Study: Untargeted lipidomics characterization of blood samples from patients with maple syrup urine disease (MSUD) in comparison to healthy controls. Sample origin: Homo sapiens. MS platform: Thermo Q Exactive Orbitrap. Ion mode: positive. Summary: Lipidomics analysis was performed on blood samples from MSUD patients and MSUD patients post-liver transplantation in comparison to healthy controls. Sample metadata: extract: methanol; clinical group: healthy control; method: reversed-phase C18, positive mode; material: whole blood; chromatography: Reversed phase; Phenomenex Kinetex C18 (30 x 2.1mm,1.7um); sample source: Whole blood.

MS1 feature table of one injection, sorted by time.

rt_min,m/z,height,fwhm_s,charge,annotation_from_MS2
0.18,350.0154,5.6e6,3,-,
0.18,266.9666,4.5e5,3,-,
0.20,308.0912,2.2e7,4,-,
0.20,331.0448,2.0e7,3,-,
0.20,337.0494,9.1e6,4,-,
0.20,353.0248,8.5e6,4,-,
0.20,349.0546,7.0e6,4,-,
0.20,330.0733,6.0e6,4,-,
0.20,613.1592,5.2e6,3,1,
0.20,369.0011,3.8e6,4,-,
0.20,371.0367,3.3e6,4,-,
0.20,348.0705,2.8e6,4,-,
0.20,148.0606,2.0e6,4,-,
0.20,651.1132,1.5e6,4,-,
0.20,349.0178,1.5e6,3,-,
0.20,371.9975,1.2e6,4,-,
0.22,144.1021,1.9e7,5,-,
0.22,160.1335,1.7e7,4,-,
0.22,241.1550,1.3e7,6,-,
0.22,137.0459,9.3e6,5,-,
0.22,204.1234,6.2e6,5,-,C9H18NO4+
0.22,188.1284,4.1e6,5,-,
0.22,146.1178,3.7e6,6,-,
0.22,375.0059,3.3e6,5,-,
0.22,390.9808,2.4e6,4,-,
0.22,218.1391,2.3e6,5,-,
0.22,368.0294,2.2e6,4,-,
0.22,307.0444,1.7e6,4,-,
0.22,390.0113,1.5e6,4,-,
0.22,405.9854,1.4e6,5,-,
0.22,408.9929,1.3e6,4,-,
0.22,412.9618,1.2e6,5,-,
0.22,384.0033,1.1e6,5,-,
0.22,188.0709,1.1e6,4,-,
0.22,154.0590,9.6e5,5,-,
0.22,396.9877,9.0e5,4,-,
0.22,406.9571,7.0e5,5,-,
0.22,245.9545,6.1e5,5,-,
0.22,381.0799,6.0e5,4,-,
0.22,156.0771,5.7e5,5,-,
